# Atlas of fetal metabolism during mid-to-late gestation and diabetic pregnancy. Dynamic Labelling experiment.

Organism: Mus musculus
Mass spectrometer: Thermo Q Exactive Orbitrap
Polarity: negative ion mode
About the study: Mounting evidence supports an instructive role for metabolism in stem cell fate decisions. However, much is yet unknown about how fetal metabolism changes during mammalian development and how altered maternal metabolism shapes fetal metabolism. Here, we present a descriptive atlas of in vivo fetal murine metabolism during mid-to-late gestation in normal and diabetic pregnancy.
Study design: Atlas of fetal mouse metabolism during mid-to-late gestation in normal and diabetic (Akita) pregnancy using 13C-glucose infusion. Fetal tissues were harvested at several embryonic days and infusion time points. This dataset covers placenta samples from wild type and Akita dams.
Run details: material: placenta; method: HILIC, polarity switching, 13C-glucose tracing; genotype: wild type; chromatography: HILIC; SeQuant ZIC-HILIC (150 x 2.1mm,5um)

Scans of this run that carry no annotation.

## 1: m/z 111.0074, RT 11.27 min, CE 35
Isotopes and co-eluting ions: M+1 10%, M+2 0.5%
m/z 68.9944:100|72.0607:7|85.0277:9|94.9794:14|96.1209:8

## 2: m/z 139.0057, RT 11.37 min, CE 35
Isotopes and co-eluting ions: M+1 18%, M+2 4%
m/z 73.0281:27|73.9280:3|78.9577:100|84.0444:3|96.0436:3|113.9337:6|134.9718:4

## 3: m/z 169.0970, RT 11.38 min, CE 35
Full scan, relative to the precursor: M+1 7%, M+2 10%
m/z 71.0124:7|78.9575:3|84.0051:2|87.0075:5|104.9435:2|109.8521:2|125.0957:5|169.0971:100

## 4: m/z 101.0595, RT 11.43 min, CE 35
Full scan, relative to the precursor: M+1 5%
m/z 53.9591:1|56.9945:2|60.9918:2|101.0595:100

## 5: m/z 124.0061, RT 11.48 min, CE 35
m/z 79.9560:37|91.0143:4|94.0282:5|124.0061:100

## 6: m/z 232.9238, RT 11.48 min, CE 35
m/z 196.9017:2|214.9123:100|232.9238:66

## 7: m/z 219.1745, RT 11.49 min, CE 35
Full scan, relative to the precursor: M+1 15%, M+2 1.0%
m/z 78.1073:1|78.9234:1|78.9577:2|89.8854:1|163.8899:1|200.1120:1|200.8986:1|219.1746:100

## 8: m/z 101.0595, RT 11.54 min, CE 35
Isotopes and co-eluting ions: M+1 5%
m/z 56.2561:73|59.0124:96|59.9643:78|60.1092:81|66.9766:77|70.7675:100|78.8050:75|89.1949:89|90.8385:92

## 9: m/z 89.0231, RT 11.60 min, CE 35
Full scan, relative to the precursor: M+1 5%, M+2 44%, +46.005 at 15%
m/z 52.0230:4|60.9916:6|89.0230:100

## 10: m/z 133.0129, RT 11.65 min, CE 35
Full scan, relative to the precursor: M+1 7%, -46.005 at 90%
m/z 71.0124:43|72.9919:8|87.0069:6|89.0233:8|115.0023:100|115.9192:64|133.0132:39

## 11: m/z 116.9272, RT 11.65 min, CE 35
m/z 60.9917:1|73.0281:4|99.0075:1|99.9245:20|116.9272:100

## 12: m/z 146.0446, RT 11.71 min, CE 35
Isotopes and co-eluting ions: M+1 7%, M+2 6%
m/z 69.1028:3|102.0546:100|128.0340:49|146.0443:45

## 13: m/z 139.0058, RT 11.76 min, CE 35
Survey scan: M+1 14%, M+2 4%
m/z 50.8684:3|51.2373:4|64.2904:4|73.0281:31|78.9577:100|96.5224:5|111.3750:5|113.9338:6

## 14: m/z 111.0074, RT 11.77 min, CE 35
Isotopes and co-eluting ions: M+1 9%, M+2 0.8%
m/z 67.0176:25|76.9935:3|80.9635:3|83.0124:6|111.0074:100

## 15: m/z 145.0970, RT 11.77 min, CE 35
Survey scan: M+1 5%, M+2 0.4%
m/z 83.0488:1|101.0593:1|145.0969:100

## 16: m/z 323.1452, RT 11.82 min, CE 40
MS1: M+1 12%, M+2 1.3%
m/z 59.0125:34|71.0124:52|72.9918:10|85.0280:6|87.0073:5|89.0230:100|101.0230:48|113.0229:21|119.0338:30|126.0550:5|143.0813:71|145.0963:4|161.0912:4|323.1447:14

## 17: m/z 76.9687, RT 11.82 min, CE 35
m/z 59.9658:1|76.9687:100

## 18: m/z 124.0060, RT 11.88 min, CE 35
m/z 66.9785:2|79.9560:41|80.9635:2|87.9238:3|106.9793:2|124.0061:100

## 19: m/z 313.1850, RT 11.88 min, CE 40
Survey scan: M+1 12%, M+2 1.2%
m/z 145.0969:100

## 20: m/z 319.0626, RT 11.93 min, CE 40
m/z 145.0970:100|154.9461:27|172.9567:15

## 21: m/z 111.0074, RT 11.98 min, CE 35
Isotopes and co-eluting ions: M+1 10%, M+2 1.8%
m/z 68.9943:100|71.0669:7|76.9687:11|94.9792:8

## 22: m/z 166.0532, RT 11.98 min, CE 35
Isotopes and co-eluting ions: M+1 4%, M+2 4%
m/z 79.9559:36|80.9638:3|166.0531:100

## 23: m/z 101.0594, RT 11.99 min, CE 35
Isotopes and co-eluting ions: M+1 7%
m/z 56.9943:3|57.0332:1|60.9918:2|101.0594:100

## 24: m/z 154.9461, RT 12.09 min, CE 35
m/z 76.9688:1|154.9461:100

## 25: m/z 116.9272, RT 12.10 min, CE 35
m/z 73.0281:3|99.9245:21|116.9272:100

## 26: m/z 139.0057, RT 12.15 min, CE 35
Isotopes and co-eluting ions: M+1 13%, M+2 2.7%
m/z 73.0281:34|78.9577:100|99.9858:6|113.9336:9

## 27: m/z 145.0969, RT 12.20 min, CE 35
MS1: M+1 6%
m/z 83.0488:1|101.0594:1|145.0970:100

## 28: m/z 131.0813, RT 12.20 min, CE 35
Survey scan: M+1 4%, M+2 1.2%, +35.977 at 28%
m/z 85.0646:2|87.0073:2|87.0438:6|131.0813:100

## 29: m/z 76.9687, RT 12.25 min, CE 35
m/z 59.9659:1|76.9686:100

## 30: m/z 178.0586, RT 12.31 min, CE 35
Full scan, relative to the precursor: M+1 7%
m/z 63.0186:1|79.9560:1|81.0445:2|85.8648:1|108.0554:4|110.0710:3|112.0391:2|130.0374:1|148.0479:17|150.0272:1|176.0431:6|178.0587:100

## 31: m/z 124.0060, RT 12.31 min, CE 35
m/z 79.9560:48|89.1066:5|94.0282:9|124.0060:100

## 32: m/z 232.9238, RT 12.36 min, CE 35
m/z 131.0818:1|214.9125:100|232.9239:70

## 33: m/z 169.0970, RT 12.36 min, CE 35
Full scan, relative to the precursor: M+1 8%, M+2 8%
m/z 71.0125:6|72.0035:2|82.0284:2|125.0957:6|133.9275:2|140.0705:2|169.0971:100

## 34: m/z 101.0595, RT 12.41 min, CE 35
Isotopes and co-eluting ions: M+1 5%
m/z 54.3909:74|57.5973:88|59.0508:75|66.3128:93|85.4248:95|96.3350:100

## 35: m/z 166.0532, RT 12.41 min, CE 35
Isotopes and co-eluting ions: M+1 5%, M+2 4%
m/z 79.9559:36|80.9638:3|166.0531:100

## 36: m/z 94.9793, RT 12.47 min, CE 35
m/z 76.9687:100|94.9793:57

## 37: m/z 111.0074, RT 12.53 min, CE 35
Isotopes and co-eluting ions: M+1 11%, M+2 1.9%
m/z 68.9944:100|76.9687:13|91.1240:10|94.9795:27|102.0372:9

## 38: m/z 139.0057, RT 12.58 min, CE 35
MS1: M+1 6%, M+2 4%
m/z 70.9776:7|73.0282:75|78.9577:100|113.9340:13

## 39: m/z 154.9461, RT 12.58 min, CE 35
m/z 76.9687:1|154.9462:100

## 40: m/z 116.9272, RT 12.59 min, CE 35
m/z 73.0280:3|99.9244:19|116.9272:100

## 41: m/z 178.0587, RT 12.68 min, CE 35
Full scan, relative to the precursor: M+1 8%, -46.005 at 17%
m/z 56.9945:55|62.9173:31|67.1005:32|87.0075:100|122.9659:50|156.9199:76|161.0444:63|161.9867:41

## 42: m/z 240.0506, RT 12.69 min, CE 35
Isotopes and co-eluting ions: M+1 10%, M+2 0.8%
m/z 110.0234:100|111.0077:2|128.0339:8

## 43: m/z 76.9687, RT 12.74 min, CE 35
m/z 59.9659:1|76.9687:100

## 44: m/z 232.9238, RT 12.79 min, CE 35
m/z 76.9686:1|214.9124:100|232.9238:68

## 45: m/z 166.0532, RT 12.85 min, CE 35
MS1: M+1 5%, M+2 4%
m/z 79.9560:34|80.9638:3|166.0531:100

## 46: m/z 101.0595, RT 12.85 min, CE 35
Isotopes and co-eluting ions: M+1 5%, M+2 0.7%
m/z 56.9944:5|60.9918:4|61.0185:1|87.9678:1|101.0595:100

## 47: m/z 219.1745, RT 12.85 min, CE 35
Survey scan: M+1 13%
m/z 78.9577:1|219.1746:100

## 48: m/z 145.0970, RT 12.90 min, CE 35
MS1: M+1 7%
m/z 56.9944:4|61.0622:2|65.0762:2|70.0437:2|71.0125:3|71.0488:3|76.9528:2|83.0488:4|99.0799:2|101.0596:10|108.9187:2|145.0968:100

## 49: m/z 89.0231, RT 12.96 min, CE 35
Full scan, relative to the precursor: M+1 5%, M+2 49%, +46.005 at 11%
m/z 67.5214:5|85.5727:4|89.0230:100

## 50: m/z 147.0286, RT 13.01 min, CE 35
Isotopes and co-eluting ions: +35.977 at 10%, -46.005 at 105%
m/z 85.0281:51|87.0074:88|147.0281:100

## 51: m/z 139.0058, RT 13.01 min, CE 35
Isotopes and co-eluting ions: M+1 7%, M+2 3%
m/z 73.0281:47|78.9577:100|112.4391:11

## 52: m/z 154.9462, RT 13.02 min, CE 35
m/z 76.9689:1|136.9351:1|154.9462:100

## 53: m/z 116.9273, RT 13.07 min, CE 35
m/z 60.9917:1|73.0281:3|99.9245:20|116.9272:100

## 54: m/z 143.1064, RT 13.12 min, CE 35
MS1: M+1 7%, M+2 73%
m/z 77.0897:3|99.0437:7|110.9381:3|143.1065:100

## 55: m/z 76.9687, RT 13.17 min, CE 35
m/z 59.9659:1|76.9687:100

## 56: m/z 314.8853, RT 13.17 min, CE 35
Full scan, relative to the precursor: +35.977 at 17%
m/z 66.9691:3|174.1422:4|196.8784:4|197.9348:4|274.8935:12|296.8745:97|296.9066:8|314.8853:100

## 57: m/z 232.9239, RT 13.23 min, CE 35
m/z 214.9121:100|232.9238:71

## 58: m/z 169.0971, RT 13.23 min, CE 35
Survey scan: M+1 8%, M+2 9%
m/z 61.9582:2|71.0125:7|89.9716:3|124.8359:2|125.0959:7|169.0972:100

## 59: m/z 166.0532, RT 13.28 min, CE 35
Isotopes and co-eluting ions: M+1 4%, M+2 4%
m/z 79.9559:36|80.9637:3|166.0531:100

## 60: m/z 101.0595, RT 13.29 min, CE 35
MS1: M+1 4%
m/z 56.9945:6|60.9917:2|61.8912:1|88.9159:1|101.0594:100

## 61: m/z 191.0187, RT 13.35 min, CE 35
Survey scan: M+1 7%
m/z 85.0282:30|87.0074:53|105.8940:4|111.0074:100|129.0177:7|191.0189:7

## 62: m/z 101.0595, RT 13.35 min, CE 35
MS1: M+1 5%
m/z 50.1883:83|54.4808:99|59.3231:98|60.1735:100|66.5360:89|80.1612:94

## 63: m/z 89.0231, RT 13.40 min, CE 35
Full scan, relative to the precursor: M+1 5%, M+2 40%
m/z 71.1635:4|75.5796:5|83.7151:5|85.3067:5|85.3121:4|89.0230:100

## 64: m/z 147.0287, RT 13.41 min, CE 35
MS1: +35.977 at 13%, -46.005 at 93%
m/z 57.0332:20|85.0281:39|87.0073:92|124.0457:25|147.0279:100

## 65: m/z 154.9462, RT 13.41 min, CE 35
m/z 76.9688:1|154.9462:100

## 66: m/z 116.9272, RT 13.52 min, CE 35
m/z 60.9917:1|73.0281:5|99.9245:22|116.9272:100

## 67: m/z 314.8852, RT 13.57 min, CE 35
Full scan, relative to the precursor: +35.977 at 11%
m/z 274.8935:10|278.8755:4|296.8745:79|307.8009:3|314.8856:100

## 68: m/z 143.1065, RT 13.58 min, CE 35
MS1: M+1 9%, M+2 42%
m/z 75.9080:3|81.0909:3|91.8651:3|92.9998:3|99.0435:7|110.9396:3|113.0972:3|143.1064:100

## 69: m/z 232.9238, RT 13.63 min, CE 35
m/z 196.9017:1|214.9123:100|232.9237:68

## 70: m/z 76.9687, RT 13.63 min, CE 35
m/z 59.9659:1|76.9687:100

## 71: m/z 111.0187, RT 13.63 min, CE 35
m/z 67.0176:31|111.0187:100

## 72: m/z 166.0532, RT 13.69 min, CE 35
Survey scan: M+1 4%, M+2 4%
m/z 79.9559:35|80.9638:3|166.0531:100

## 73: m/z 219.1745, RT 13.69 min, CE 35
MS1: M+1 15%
m/z 55.9582:1|78.9577:3|219.1745:100

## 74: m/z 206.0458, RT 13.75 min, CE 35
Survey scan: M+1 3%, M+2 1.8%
m/z 79.9561:6|94.1086:2|97.8656:2|109.9648:2|116.0639:2|166.0531:100

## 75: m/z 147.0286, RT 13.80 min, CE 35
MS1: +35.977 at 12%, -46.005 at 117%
m/z 68.9940:28|85.0281:47|87.0076:87|147.0277:100

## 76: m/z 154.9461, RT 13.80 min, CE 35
m/z 76.9688:1|154.9462:100

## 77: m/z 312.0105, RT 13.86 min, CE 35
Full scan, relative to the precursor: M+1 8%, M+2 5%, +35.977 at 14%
m/z 79.9560:8|137.1643:3|166.0532:100|275.8808:5

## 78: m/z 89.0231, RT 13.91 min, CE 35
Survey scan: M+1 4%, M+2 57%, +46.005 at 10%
m/z 52.5978:5|59.0125:5|62.1663:4|89.0230:100

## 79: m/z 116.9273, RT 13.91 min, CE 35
m/z 60.9918:1|73.0281:6|99.0075:1|99.9245:20|116.9272:100

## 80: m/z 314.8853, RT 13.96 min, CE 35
m/z 57.9234:3|87.1143:4|221.1937:4|274.8919:8|296.8417:4|296.8748:92|314.8852:100

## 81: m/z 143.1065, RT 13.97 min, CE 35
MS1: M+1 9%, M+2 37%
m/z 59.9629:3|93.0882:3|99.0435:7|143.1064:100

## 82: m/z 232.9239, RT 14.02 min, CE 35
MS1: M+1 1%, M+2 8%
m/z 76.9688:2|196.9024:2|214.9118:100|232.9238:66

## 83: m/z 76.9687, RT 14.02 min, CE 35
m/z 59.9660:1|76.9687:100

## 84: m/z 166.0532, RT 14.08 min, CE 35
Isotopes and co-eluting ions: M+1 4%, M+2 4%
m/z 79.9560:33|80.9638:3|166.0531:100

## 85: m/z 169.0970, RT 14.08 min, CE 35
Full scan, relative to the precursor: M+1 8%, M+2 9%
m/z 64.9266:2|71.0124:5|71.0429:2|89.1082:3|125.0957:5|169.0971:100

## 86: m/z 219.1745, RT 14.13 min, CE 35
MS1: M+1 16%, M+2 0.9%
m/z 74.0053:1|78.9576:2|219.1746:100

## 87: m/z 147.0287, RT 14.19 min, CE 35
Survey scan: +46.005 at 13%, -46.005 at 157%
m/z 61.9870:47|87.0076:62|91.9984:39|147.0284:100

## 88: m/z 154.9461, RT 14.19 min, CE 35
m/z 76.9690:1|136.9356:1|154.9462:100

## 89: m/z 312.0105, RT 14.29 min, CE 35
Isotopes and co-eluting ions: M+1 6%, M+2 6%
m/z 79.9560:7|99.9791:2|150.9427:2|166.0532:100|211.2396:2|221.7809:2|238.9334:2|275.8886:3|310.3392:2

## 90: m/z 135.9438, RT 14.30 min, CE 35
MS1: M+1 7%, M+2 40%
m/z 54.3226:3|55.4739:4|58.3069:3|63.8219:3|90.4412:3|109.9407:100|135.9439:59

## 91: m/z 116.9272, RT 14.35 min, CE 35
m/z 60.9917:2|73.0281:8|99.0075:1|99.9244:22|116.9272:100
